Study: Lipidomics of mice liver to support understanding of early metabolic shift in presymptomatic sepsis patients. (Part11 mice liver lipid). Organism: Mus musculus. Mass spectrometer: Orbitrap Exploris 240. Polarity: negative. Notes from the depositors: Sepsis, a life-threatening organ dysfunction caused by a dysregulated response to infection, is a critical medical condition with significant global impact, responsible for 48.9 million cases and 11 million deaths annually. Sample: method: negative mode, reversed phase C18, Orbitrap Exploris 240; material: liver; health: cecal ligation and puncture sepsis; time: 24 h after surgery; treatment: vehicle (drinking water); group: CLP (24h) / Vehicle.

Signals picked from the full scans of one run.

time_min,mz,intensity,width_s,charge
10.39,996.502,1.4e5,17,-
10.39,894.485,9.3e4,17,-
10.39,958.469,9.1e4,6,-
10.39,917.471,7.7e4,5,-
10.40,865.509,3.9e5,14,-
10.40,1094.441,2.5e5,18,1
10.40,915.471,2.4e5,14,-
10.40,1085.127,2.1e5,9,1
10.40,343.995,1.9e5,20,-
10.40,840.471,8.3e4,6,-
10.40,492.361,8.0e4,12,-
10.42,886.485,3.7e5,17,-
10.42,817.157,3.6e5,9,1
10.42,421.226,2.4e5,16,-
10.42,966.492,2.2e5,16,-
10.42,908.208,2.1e5,9,-
10.42,893.610,2.0e5,11,-
10.42,1027.456,1.9e5,18,1
10.42,1152.131,1.5e5,9,-
10.42,729.107,1.1e5,7,-
10.42,1011.481,9.9e4,16,1
10.42,1038.232,8.4e4,5,-
10.42,1164.121,8.3e4,6,1
10.42,223.021,7.9e4,7,-
10.43,967.193,2.3e5,11,1
10.43,953.471,2.1e5,13,-
10.43,965.195,2.0e5,8,-
10.43,978.496,1.9e5,14,-
10.43,201.071,1.8e5,12,-
10.43,1110.107,1.5e5,17,-
10.43,919.495,1.5e5,17,-
10.43,461.116,1.4e5,11,-
10.43,895.156,1.3e5,5,-
10.43,922.463,1.1e5,12,-
10.43,876.146,8.3e4,9,-
10.43,265.148,7.7e4,16,-
10.43,291.200,7.7e4,14,-
10.44,900.521,4.9e5,13,1
10.44,880.520,4.7e5,14,1
10.44,914.472,2.5e5,15,-
10.44,980.457,1.9e5,18,-
10.44,852.514,1.8e5,14,-
10.44,866.511,1.6e5,14,-
10.44,982.461,1.2e5,17,-
10.44,789.145,1.0e5,9,-
10.44,1011.202,9.0e4,6,1
10.45,225.025,4.4e5,9,-
10.45,826.496,2.7e5,17,-
10.45,203.082,2.2e5,10,-
10.45,1027.108,1.5e5,5,-
10.45,1026.110,1.4e5,7,-
10.45,744.546,8.0e4,18,-
10.45,1058.476,7.7e4,19,-
10.46,203.087,3.4e5,12,-
10.46,1021.218,3.2e5,11,1
10.46,829.535,3.1e5,12,1
10.46,887.488,1.9e5,16,-
10.46,1050.252,1.2e5,10,-
10.46,729.178,1.1e5,12,-
10.46,803.197,1.1e5,11,-
10.47,851.511,4.5e5,16,-
10.47,954.460,1.9e5,18,-
10.47,948.456,1.5e5,16,-
10.47,930.519,1.3e5,9,-
10.47,1151.131,1.3e5,12,-
10.47,227.493,9.0e4,11,-
10.48,1104.112,4.9e5,13,1
10.48,911.464,3.6e5,5,1
10.48,918.485,2.4e5,16,-
10.48,1153.132,1.7e5,12,1
10.48,866.463,1.7e5,5,1
10.48,882.522,1.7e5,13,-
10.48,957.465,1.7e5,10,1
10.48,920.464,1.4e5,11,1
10.48,1111.105,9.9e4,11,-
10.48,1150.130,9.8e4,15,-
10.48,924.457,9.1e4,3,-
10.49,971.509,1.8e5,16,1
10.49,837.535,1.5e5,14,-
10.49,1175.153,1.5e5,10,-
10.49,1087.424,1.4e5,5,-
10.49,316.076,1.3e5,10,-
10.49,1048.445,1.2e5,18,-
10.49,942.565,1.1e5,15,1
10.49,730.178,7.8e4,6,-
10.50,1051.249,4.1e5,11,1
10.50,916.470,2.3e5,12,1
10.50,1048.237,1.7e5,10,-
10.50,981.466,1.6e5,9,-
10.50,955.462,1.5e5,18,1
10.50,970.439,1.4e5,20,1
10.50,1123.134,1.3e5,7,-
10.50,899.505,1.3e5,13,-
10.50,227.496,8.9e4,3,-
10.51,1032.470,4.0e5,18,-
10.51,1026.449,4.0e5,16,-
10.51,203.074,2.1e5,10,-
10.51,1025.173,1.4e5,8,-
10.51,979.501,9.9e4,4,-
10.51,1110.416,7.8e4,7,-
10.51,987.480,7.7e4,5,-
10.53,948.507,1.9e5,16,1
10.53,1174.151,1.3e5,10,-
10.53,1010.477,1.2e5,18,-
10.53,888.469,1.1e5,14,-
10.53,984.457,1.1e5,16,-
10.53,983.460,1.0e5,16,-
10.53,1156.412,7.7e4,7,-
10.53,909.472,7.7e4,6,-
10.53,1034.478,7.4e4,9,-
10.54,970.501,2.7e5,18,-
10.54,892.485,1.7e5,17,-
10.54,595.101,1.6e5,8,-
10.54,1162.430,1.5e5,20,1
10.54,827.498,1.3e5,8,-
10.54,1176.151,1.1e5,7,-
10.54,1121.136,1.0e5,16,-
10.54,1038.425,9.2e4,11,-
10.54,1049.454,8.1e4,9,-
10.54,1067.219,7.3e4,5,1
10.56,1145.199,1.7e5,9,-
10.56,1165.123,1.5e5,8,1
10.56,1100.460,1.3e5,9,1
10.56,1164.122,1.2e5,9,-
10.56,1022.449,9.7e4,20,-
10.56,1139.231,8.7e4,9,-
10.57,1033.474,2.1e5,19,-
10.57,1146.199,1.9e5,7,1
10.57,893.489,9.3e4,18,-
10.57,1069.219,9.1e4,9,1
10.58,860.541,2.6e5,9,1
10.58,990.500,9.2e4,9,-
10.60,922.513,1.7e5,10,1
10.60,200.859,9.0e4,4,-
10.61,652.513,1.9e5,9,1
10.62,894.156,1.2e5,10,1
10.64,601.516,1.9e5,10,1
10.65,574.497,2.3e5,11,1
10.65,864.612,1.1e5,11,1
10.66,893.155,1.2e5,10,-
10.67,966.195,1.1e5,13,-
10.80,274.960,9.4e4,34,-
10.80,565.281,8.4e4,34,1
10.83,215.868,1.9e5,45,-
10.84,777.473,1.8e5,8,1
10.84,776.340,1.4e5,10,1
10.84,208.977,9.9e4,18,-
10.85,743.139,1.3e5,10,-
10.85,773.499,1.1e5,9,1
10.85,930.456,1.1e5,14,-
10.85,465.247,9.1e4,17,-
10.85,1055.555,8.2e4,11,-
10.85,924.460,7.6e4,11,-
10.86,800.497,2.9e5,11,-
10.86,862.486,1.8e5,12,-
10.86,764.580,1.4e5,12,1
10.86,841.510,1.3e5,11,-
10.86,1076.460,1.1e5,13,1
10.86,512.166,9.6e4,17,-
10.86,308.908,9.2e4,56,-
10.86,705.512,8.3e4,9,1
10.86,786.370,7.9e4,11,1
10.87,818.591,3.8e5,14,1
10.87,491.359,1.4e5,12,1
10.87,1070.442,1.4e5,13,1
10.87,306.937,1.3e5,21,-
10.87,504.135,1.2e5,21,-
10.87,802.496,1.2e5,13,1
10.87,890.470,7.5e4,11,-
10.88,271.007,1.6e5,31,-
10.88,827.511,1.5e5,13,1
10.88,946.501,1.3e5,14,1
10.88,1486.086,1.3e5,9,1
10.88,868.485,1.1e5,13,1
10.88,744.140,9.6e4,9,1
10.89,878.513,4.8e5,11,1
10.89,346.018,4.1e5,19,1
10.89,924.594,3.8e5,13,1
10.89,840.506,2.5e5,11,-
10.89,826.500,1.7e5,11,-
10.89,607.328,1.6e5,35,1
10.89,1054.551,1.3e5,14,-
10.89,846.577,1.2e5,13,1
10.89,894.487,1.1e5,13,1
10.89,876.520,1.1e5,9,1
10.89,924.509,1.1e5,11,1
10.89,992.580,1.1e5,13,1
10.89,1138.430,9.8e4,13,1
10.89,891.470,8.4e4,10,1
10.89,863.488,8.3e4,11,-
10.89,313.054,7.9e4,51,-
10.90,1008.471,2.4e5,13,1
10.90,986.564,2.3e5,13,1
10.90,1002.454,1.9e5,13,1
10.90,904.510,1.8e5,12,1
10.90,1025.162,1.5e5,24,1
10.90,801.499,1.3e5,13,-
10.90,229.874,1.3e5,32,-
10.90,1028.161,9.7e4,24,-
10.90,956.457,9.5e4,11,1
10.90,946.438,9.3e4,13,1
10.90,953.122,9.3e4,9,1
10.90,805.534,8.7e4,9,-
10.91,502.137,1.8e5,32,1
10.91,203.087,8.4e4,14,-
10.91,887.466,7.5e4,13,-
10.93,252.997,2.0e5,36,-
10.94,228.960,1.9e5,47,-
10.94,254.957,1.4e5,41,-
10.94,211.948,7.7e4,15,-
10.95,249.978,2.9e5,9,-
10.95,200.859,1.7e5,4,-
10.95,239.949,1.4e5,16,-
10.95,225.897,1.3e5,19,-
10.96,494.106,1.3e5,25,1
10.96,1071.166,7.8e4,11,1
10.97,769.557,2.1e5,13,1
10.98,221.842,3.2e5,153,-
10.98,204.974,1.6e5,151,-
10.98,217.866,1.6e5,45,-
10.98,261.892,1.5e5,44,-
10.98,257.819,1.3e5,154,-
10.98,263.889,9.4e4,98,-
10.98,220.814,7.7e4,62,-
11.01,842.530,1.2e5,11,-
11.04,255.822,1.4e5,155,-
11.05,790.596,2.2e5,16,1
11.06,200.859,9.4e4,3,-
11.15,1027.161,1.2e5,26,-
11.16,804.553,2.6e5,11,1
11.18,868.607,2.6e5,13,1
11.18,844.607,1.3e5,19,-
11.35,977.152,1.5e5,11,1
11.36,207.837,3.4e5,149,-
11.36,205.840,3.4e5,98,-
11.36,249.978,2.8e5,3,-
11.36,229.920,1.6e5,11,-
11.36,352.853,1.4e5,3,-
11.36,988.046,1.4e5,8,1
11.36,231.918,1.1e5,9,-
11.36,209.834,1.0e5,116,-
11.36,228.846,9.3e4,60,-
11.36,986.048,8.6e4,9,1
11.36,998.076,7.9e4,5,1
11.36,303.939,7.7e4,137,-
11.38,743.139,1.4e5,12,1
11.54,780.554,2.9e5,15,1
11.54,800.340,1.4e5,11,1
11.66,912.594,8.7e4,14,1
11.69,792.554,4.5e5,11,1
11.72,836.541,1.4e5,11,1
11.73,898.514,7.5e4,11,1
11.75,249.978,2.9e5,3,1
11.75,239.949,1.6e5,3,-
11.75,200.859,1.6e5,3,-
11.75,1026.162,1.1e5,17,-
11.75,242.898,8.0e4,52,-
11.78,1025.161,9.6e4,17,-
11.85,880.501,7.4e4,11,1
11.87,882.622,3.3e5,13,1
11.88,818.531,1.4e5,11,1
11.95,897.632,7.8e4,13,-
11.98,871.615,1.0e5,15,1
11.99,906.622,2.2e5,15,1
11.99,816.612,1.4e5,15,1
12.01,776.559,1.4e5,12,-
12.01,848.543,7.8e4,11,1
12.03,1079.188,8.1e4,12,1
12.05,1011.200,1.5e5,10,1
12.05,1127.170,8.1e4,11,1
12.10,806.592,2.8e5,15,1
12.19,1025.162,1.0e5,15,1
12.32,248.900,1.2e5,166,-
12.45,726.544,2.6e5,13,1
12.45,1045.128,1.5e5,11,-
12.46,1046.124,2.2e5,12,1
12.46,835.616,1.5e5,13,-
12.46,1057.155,8.2e4,10,1
12.46,1020.525,7.5e4,14,-
12.46,1008.236,7.5e4,10,-
12.47,822.578,1.7e5,16,1
12.47,952.543,8.2e4,12,1
12.48,1009.234,9.0e4,9,1
12.48,777.473,8.1e4,9,1
12.48,1036.569,7.5e4,14,-
12.50,1030.552,1.9e5,17,1
12.50,1056.154,1.4e5,10,-
12.50,1054.157,1.2e5,12,1
12.50,890.565,1.1e5,15,1
12.50,1007.235,9.7e4,11,-
12.50,830.646,7.6e4,15,1
12.51,962.564,3.0e5,15,1
12.51,968.580,2.1e5,14,1
12.51,923.646,8.1e4,14,-
12.52,341.049,4.1e5,155,1
12.52,1044.126,1.9e5,11,-
12.52,884.568,1.2e5,13,-
12.52,1098.539,1.1e5,16,1
12.52,752.559,8.5e4,12,1
12.53,1025.162,8.5e4,13,1
12.53,1036.095,7.4e4,12,1
12.54,829.643,1.4e5,15,-
12.54,756.554,1.3e5,12,1
12.54,902.600,9.5e4,15,1
12.64,502.859,1.5e5,134,-
12.70,1081.172,2.7e5,13,1
12.70,1011.200,2.4e5,12,1
12.70,570.846,1.5e5,131,-
12.70,430.859,7.7e4,128,-
12.72,1079.187,2.3e5,13,1
12.72,1003.170,1.6e5,13,1
12.72,1002.172,1.5e5,12,-
12.72,1001.171,1.5e5,11,-
12.74,794.570,4.5e5,13,1
12.74,1028.191,1.0e5,12,1
12.74,638.834,9.9e4,130,-
12.75,1101.088,7.6e4,12,1
12.79,768.554,8.8e4,15,1
12.81,601.516,9.1e4,12,-
12.86,610.541,4.3e5,13,1
12.86,883.625,1.3e5,17,-
12.87,600.513,1.8e5,13,-
12.87,627.532,1.3e5,11,-
12.88,818.570,1.6e5,13,1
12.89,882.622,2.0e5,17,-
12.97,1102.087,9.2e4,9,-
13.01,1081.168,2.7e5,8,1
13.01,1100.089,7.5e4,9,1
13.04,728.559,2.4e5,10,1
13.04,1001.171,1.9e5,7,1
13.04,1028.191,1.9e5,8,1
13.04,321.904,9.8e4,154,-
13.08,756.336,1.4e5,6,1
13.08,762.369,1.4e5,7,1
13.08,777.344,7.5e4,6,1
13.09,681.512,3.6e5,6,1
13.09,752.341,3.4e5,7,1
13.09,753.473,3.3e5,6,1
13.09,680.515,1.0e5,5,-
13.09,797.481,8.5e4,5,1
13.09,698.501,8.4e4,5,1
13.10,749.499,2.4e5,5,1
13.10,492.109,1.2e5,10,-
13.10,1117.209,1.2e5,4,1
13.10,1116.212,1.1e5,3,-
13.10,775.347,8.4e4,7,-
13.10,671.484,7.7e4,5,1
13.11,300.902,7.4e4,126,-
13.13,607.328,2.3e5,8,1
13.13,565.281,1.3e5,5,1
13.13,1175.176,7.5e4,4,-
13.14,593.122,2.9e5,5,1
13.14,795.574,1.5e5,4,-
13.15,805.644,3.3e5,6,-
13.15,831.659,3.3e5,5,-
13.15,1176.176,2.2e5,3,-
13.15,421.226,1.3e5,9,-
13.16,884.638,2.3e5,6,1
13.16,1240.140,1.9e5,5,-
13.16,1238.142,1.9e5,6,-
13.17,297.047,4.8e5,5,-
13.17,201.071,4.5e5,3,-
13.17,800.625,4.0e5,5,1
13.17,1139.154,2.9e5,11,-
13.17,372.901,2.8e5,154,-
13.17,1211.263,2.8e5,4,1
13.17,1112.248,2.1e5,5,-
13.17,890.626,2.0e5,5,-
13.17,848.593,2.0e5,5,-
13.17,1213.159,1.8e5,5,-
13.17,826.640,1.6e5,5,-
13.17,1215.159,1.5e5,7,-
13.18,636.557,5.0e5,4,1
13.18,1125.269,4.4e5,4,1
13.18,1115.209,3.9e5,4,-
13.18,1198.185,3.7e5,5,1
13.18,1213.252,3.5e5,5,1
13.18,440.889,2.9e5,157,-
13.18,288.936,2.8e5,164,-
13.18,1113.249,2.6e5,5,1
13.18,1154.194,2.2e5,7,-
13.18,227.495,2.1e5,7,-
13.18,1202.139,2.0e5,3,1
13.18,988.580,1.8e5,6,1
13.18,1182.203,1.7e5,6,1
13.18,790.596,1.7e5,5,-
13.18,1237.223,1.7e5,5,1
13.18,1156.191,1.6e5,6,-
13.18,880.529,1.4e5,6,-
13.19,1220.218,3.9e5,5,1
13.19,803.105,3.4e5,3,-
13.19,812.541,2.9e5,5,1
13.19,1219.217,2.9e5,5,-
13.19,1225.147,2.3e5,5,1
13.19,1143.236,2.0e5,6,1
13.19,994.598,2.0e5,5,-
13.19,1239.140,1.8e5,5,-
13.19,339.200,1.8e5,16,-
13.19,1143.156,1.8e5,5,1
13.19,1056.568,1.3e5,6,-
